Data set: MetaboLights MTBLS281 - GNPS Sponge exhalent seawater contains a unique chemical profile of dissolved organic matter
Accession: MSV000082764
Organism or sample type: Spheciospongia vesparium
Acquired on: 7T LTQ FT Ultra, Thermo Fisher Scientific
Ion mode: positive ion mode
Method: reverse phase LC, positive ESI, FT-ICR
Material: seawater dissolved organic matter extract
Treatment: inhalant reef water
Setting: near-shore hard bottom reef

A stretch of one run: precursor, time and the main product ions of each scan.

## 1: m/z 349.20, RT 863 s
{"data": {"285.236": 5, "287.125": 7, "289.061": 5, "303.061": 17, "304.171": 7, "313.029": 17, "331.113": 100, "332.046": 9}}

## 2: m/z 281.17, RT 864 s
{"data": {"193.126": 4, "221.213": 6, "223.122": 4, "235.168": 16, "237.218": 7, "239.143": 7, "245.231": 14, "253.220": 9, "263.117": 100, "264.205": 9}}

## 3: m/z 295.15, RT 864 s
{"data": {"159.037": 16, "167.132": 5, "221.215": 5, "231.178": 6, "235.109": 11, "249.228": 13, "250.061": 10, "259.034": 15, "267.052": 6, "276.221": 5, "277.070": 100, "278.115": 5}}

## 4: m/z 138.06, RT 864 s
{"data": {"68.972": 6, "95.854": 100, "96.889": 42, "109.887": 30, "119.917": 39, "120.900": 11}}

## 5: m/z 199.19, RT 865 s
{"data": {"68.887": 4, "70.041": 4, "95.067": 7, "96.918": 8, "100.039": 5, "107.092": 6, "120.934": 7, "122.929": 5, "125.077": 4, "129.069": 5, "139.102": 4, "139.875": 4, "147.101": 15, "149.074": 100, "153.019": 5, "157.064": 8, "158.026": 7, "163.029": 8, "171.049": 19, "180.964": 70, "182.000": 10, "184.119": 9}}

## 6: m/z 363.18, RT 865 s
{"data": {"285.167": 4, "299.109": 5, "303.065": 4, "317.048": 22, "317.980": 6, "319.060": 4, "327.038": 14, "335.290": 4, "344.118": 15, "345.073": 100, "346.176": 8}}

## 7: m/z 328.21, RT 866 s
{"data": {"155.066": 17, "167.095": 6, "215.149": 5, "216.093": 4, "241.128": 6, "242.171": 4, "244.023": 5, "264.159": 5, "265.206": 8, "268.177": 5, "269.050": 10, "280.319": 6, "282.229": 16, "283.134": 92, "284.017": 9, "292.212": 6, "293.217": 6, "300.001": 19, "310.180": 100, "311.025": 36}}

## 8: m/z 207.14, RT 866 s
{"data": {"123.076": 7, "124.977": 8, "136.997": 100, "147.056": 15, "148.931": 26, "151.037": 5, "161.054": 10, "164.977": 30, "171.172": 5, "178.990": 11, "188.956": 70}}

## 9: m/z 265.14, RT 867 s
{"data": {"201.148": 5, "205.076": 13, "206.991": 5, "219.042": 19, "221.154": 5, "229.020": 12, "237.070": 10, "247.085": 100, "248.157": 4}}

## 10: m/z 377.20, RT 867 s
{"data": {"313.053": 6, "331.125": 17, "332.164": 9, "333.193": 6, "341.161": 18, "345.201": 5, "349.174": 5, "358.185": 14, "359.099": 100, "360.090": 9}}

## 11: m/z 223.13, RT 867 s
{"data": {"121.003": 9, "138.959": 5, "149.093": 7, "163.053": 23, "164.995": 8, "166.997": 5, "177.064": 25, "179.202": 6, "181.085": 12, "187.139": 5, "193.200": 4, "195.104": 10, "205.053": 100, "206.148": 5}}

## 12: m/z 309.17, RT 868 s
{"data": {"245.022": 7, "249.166": 8, "251.062": 8, "263.068": 17, "264.248": 5, "267.193": 7, "273.251": 15, "281.189": 6, "290.171": 9, "291.112": 100, "292.087": 6}}

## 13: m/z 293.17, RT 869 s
{"data": {"215.243": 5, "219.187": 5, "229.128": 7, "233.136": 17, "237.067": 5, "247.144": 19, "248.160": 5, "249.245": 6, "251.099": 4, "257.058": 15, "261.109": 4, "265.088": 45, "275.036": 100, "276.108": 4}}

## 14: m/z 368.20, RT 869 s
{"data": {"148.037": 5, "181.973": 5, "280.982": 6, "287.293": 4, "289.276": 5, "305.038": 16, "308.109": 100, "322.125": 35, "323.086": 22, "324.220": 9, "325.295": 4, "327.116": 4, "331.045": 8, "331.946": 10, "333.105": 9, "340.191": 7, "349.095": 14, "350.094": 63, "351.024": 58}}

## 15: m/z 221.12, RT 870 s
{"data": {"137.043": 17, "161.099": 8, "162.996": 7, "164.905": 62, "175.034": 9, "179.134": 5, "193.075": 7, "202.974": 100}}

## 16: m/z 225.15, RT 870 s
{"data": {"121.079": 7, "165.034": 6, "179.021": 16, "183.035": 8, "197.063": 5, "207.048": 100}}

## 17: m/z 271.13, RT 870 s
{"data": {"106.990": 21, "120.948": 5, "132.955": 8, "173.051": 5, "177.030": 4, "209.003": 6, "210.996": 13, "215.146": 4, "225.083": 16, "227.115": 6, "229.109": 6, "235.075": 24, "239.169": 6, "243.124": 7, "253.087": 100, "254.010": 7}}

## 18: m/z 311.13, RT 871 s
{"data": {"247.157": 6, "251.041": 15, "265.009": 26, "266.097": 6, "267.190": 8, "269.139": 8, "275.091": 11, "278.848": 5, "283.013": 15, "292.958": 100, "293.918": 9}}

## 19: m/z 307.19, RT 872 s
{"data": {"207.225": 6, "247.043": 9, "249.103": 8, "261.110": 13, "262.216": 5, "271.165": 16, "289.078": 100, "290.088": 11}}

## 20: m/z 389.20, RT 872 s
{"data": {"217.189": 5, "329.179": 7, "343.077": 14, "345.234": 9, "353.145": 25, "371.171": 100}}

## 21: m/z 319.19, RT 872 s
{"data": {"255.157": 11, "273.095": 13, "275.155": 6, "282.979": 13, "287.107": 5, "291.062": 8, "301.085": 100, "301.947": 5}}

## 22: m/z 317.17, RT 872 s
{"data": {"253.138": 6, "257.211": 6, "271.203": 18, "272.056": 5, "273.152": 6, "281.105": 11, "289.073": 5, "299.074": 100, "300.057": 4}}

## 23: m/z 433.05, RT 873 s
{"data": {"145.000": 6, "183.063": 5, "225.079": 5, "243.131": 20, "244.156": 37, "269.207": 11, "287.110": 11, "288.135": 8, "359.225": 5, "369.084": 6, "371.027": 15, "373.308": 4, "379.284": 6, "386.226": 7, "387.254": 16, "388.301": 6, "389.093": 7, "396.057": 5, "397.033": 31, "414.212": 36, "415.072": 100, "416.153": 9}}

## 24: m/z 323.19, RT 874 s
{"data": {"235.144": 46, "245.146": 6, "261.109": 5, "263.123": 5, "277.059": 13, "278.175": 6, "287.004": 16, "295.102": 5, "305.008": 100, "306.062": 6}}

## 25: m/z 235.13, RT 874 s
{"data": {"161.137": 5, "175.047": 18, "177.136": 5, "179.022": 24, "189.041": 24, "191.097": 7, "193.081": 9, "207.075": 11, "217.044": 100, "218.147": 6}}

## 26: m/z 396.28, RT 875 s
{"data": {"260.192": 13, "278.336": 7, "288.263": 7, "306.224": 43, "324.274": 100, "325.118": 4, "333.025": 10, "350.215": 29, "351.042": 12, "360.999": 4, "378.114": 37, "378.996": 21}}

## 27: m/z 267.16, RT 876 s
{"data": {"203.188": 6, "207.064": 7, "209.119": 27, "211.192": 4, "221.021": 15, "225.179": 7, "230.969": 11, "239.074": 7, "249.017": 100}}

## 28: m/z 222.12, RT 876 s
{"data": {"87.861": 7, "137.081": 5, "138.014": 15, "148.102": 18, "162.112": 7, "164.051": 6, "164.984": 25, "165.993": 42, "176.021": 9, "178.005": 7, "179.990": 8, "194.007": 8, "203.110": 7, "204.030": 100}}

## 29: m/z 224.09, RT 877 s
{"data": {"163.024": 6, "163.966": 19, "164.973": 18, "177.140": 6, "177.973": 16, "179.061": 6, "179.920": 8, "181.131": 6, "182.063": 8, "182.871": 9, "191.921": 93, "193.186": 5, "194.972": 4, "196.001": 12, "205.023": 27, "206.003": 100, "207.066": 14}}

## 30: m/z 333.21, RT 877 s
{"data": {"269.015": 8, "273.166": 6, "275.149": 4, "287.078": 18, "289.254": 6, "297.097": 13, "305.245": 6, "315.138": 100}}

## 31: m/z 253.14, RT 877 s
{"data": {"192.981": 5, "197.056": 5, "207.029": 14, "209.031": 5, "211.126": 4, "217.068": 7, "225.006": 11, "235.003": 100, "236.035": 7}}

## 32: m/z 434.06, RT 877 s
{"data": {"184.031": 4, "243.017": 8, "244.039": 21, "245.080": 22, "270.210": 6, "287.207": 4, "288.218": 8, "353.106": 5, "369.104": 5, "370.248": 4, "371.188": 18, "371.951": 10, "373.252": 5, "379.231": 4, "387.245": 10, "388.202": 13, "389.120": 18, "390.132": 11, "397.148": 18, "398.055": 23, "399.269": 4, "415.050": 100, "416.063": 76, "416.955": 16}}

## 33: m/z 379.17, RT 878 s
{"data": {"315.253": 6, "319.121": 8, "333.072": 19, "334.087": 10, "343.045": 21, "346.932": 4, "360.136": 7, "361.088": 100, "362.021": 10}}

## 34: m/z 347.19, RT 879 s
{"data": {"283.137": 7, "287.180": 6, "301.147": 19, "302.111": 7, "303.217": 4, "311.166": 17, "319.105": 7, "329.044": 100}}

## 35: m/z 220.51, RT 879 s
{"data": {"161.004": 5, "164.948": 16, "174.101": 7, "175.035": 8, "176.136": 7, "177.092": 7, "177.930": 5, "179.147": 11, "191.985": 12, "193.166": 8, "202.029": 100, "202.971": 50, "204.059": 6}}

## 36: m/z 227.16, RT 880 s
{"data": {"167.051": 6, "168.076": 7, "181.160": 8, "182.983": 8, "185.078": 6, "191.076": 5, "199.161": 7, "209.080": 100}}

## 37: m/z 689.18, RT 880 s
{"data": {"317.085": 4, "323.113": 5, "465.177": 5, "502.093": 5, "554.090": 4, "573.501": 4, "581.276": 4, "584.134": 4, "607.038": 5, "635.209": 5, "643.303": 7, "644.251": 9, "645.088": 21, "652.361": 4, "653.176": 22, "657.004": 14, "657.935": 6, "670.035": 33, "671.016": 100, "671.607": 10, "672.115": 6, "679.760": 5}}

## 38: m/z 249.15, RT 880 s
{"data": {"161.181": 4, "174.984": 6, "185.139": 4, "189.025": 9, "203.040": 21, "204.997": 5, "207.067": 6, "213.230": 9, "221.081": 9, "231.062": 100}}

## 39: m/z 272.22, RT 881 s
{"data": {"143.097": 5, "145.073": 4, "191.014": 4, "200.118": 7, "209.044": 30, "212.198": 11, "213.084": 10, "226.016": 10, "227.086": 68, "228.094": 13, "229.226": 12, "240.132": 6, "243.949": 21, "253.987": 100, "255.231": 20}}

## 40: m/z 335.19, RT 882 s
{"data": {"207.020": 4, "271.118": 6, "275.143": 5, "289.151": 16, "299.116": 11, "303.112": 4, "317.070": 100, "318.024": 6}}

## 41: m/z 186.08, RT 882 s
{"data": {"59.950": 6, "125.951": 29, "137.965": 7, "143.940": 27, "167.971": 100}}

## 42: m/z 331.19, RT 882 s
{"data": {"225.125": 7, "257.014": 4, "267.217": 5, "269.202": 5, "271.108": 9, "285.129": 24, "295.219": 12, "299.238": 6, "303.223": 7, "313.122": 100}}

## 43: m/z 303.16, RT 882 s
{"data": {"189.137": 5, "225.175": 4, "239.238": 5, "243.179": 11, "257.090": 15, "259.193": 7, "261.143": 6, "267.138": 12, "275.145": 7, "284.085": 5, "285.148": 100, "286.124": 9, "303.161": 5}}

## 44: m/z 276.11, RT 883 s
{"data": {"216.160": 11, "230.143": 8, "231.032": 7, "232.192": 7, "248.254": 10, "257.184": 5, "258.091": 100, "259.132": 11}}

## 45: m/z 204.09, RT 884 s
{"data": {"125.857": 60, "137.921": 12, "144.022": 5, "162.101": 6, "167.953": 40, "176.044": 6, "185.949": 100}}

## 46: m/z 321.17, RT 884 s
{"data": {"233.123": 15, "243.278": 5, "257.020": 5, "261.120": 9, "275.108": 17, "279.120": 7, "285.080": 23, "289.167": 5, "293.024": 5, "303.106": 100}}

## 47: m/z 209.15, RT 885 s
{"data": {"148.976": 7, "150.947": 4, "153.104": 4, "163.008": 10, "167.123": 9, "177.156": 6, "181.113": 10, "191.052": 100}}

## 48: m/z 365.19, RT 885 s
{"data": {"285.229": 4, "301.050": 6, "303.164": 4, "305.128": 5, "311.103": 4, "319.082": 19, "320.114": 6, "329.022": 16, "337.132": 5, "346.129": 8, "347.082": 100, "348.125": 11}}

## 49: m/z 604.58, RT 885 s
{"data": {"278.928": 6, "432.180": 6, "476.060": 6, "477.131": 9, "487.226": 14, "487.985": 5, "496.197": 6, "514.149": 4, "523.383": 6, "525.195": 6, "542.121": 4, "543.135": 12, "546.317": 8, "551.179": 5, "557.986": 14, "559.163": 18, "559.965": 23, "561.135": 14, "562.286": 10, "563.116": 8, "567.980": 21, "568.513": 6, "569.124": 18, "585.411": 6, "586.071": 100, "587.066": 85, "588.155": 9}}

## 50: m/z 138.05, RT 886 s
{"data": {"81.950": 9, "93.115": 9, "95.997": 100, "109.031": 9, "110.011": 26, "120.086": 17, "120.956": 8}}

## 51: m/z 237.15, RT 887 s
{"data": {"131.027": 4, "133.014": 5, "135.113": 6, "137.009": 5, "149.147": 7, "153.055": 7, "159.052": 80, "163.035": 10, "173.024": 11, "177.044": 46, "180.957": 31, "191.039": 21, "192.981": 5, "195.016": 10, "200.993": 11, "209.069": 9, "219.041": 100}}
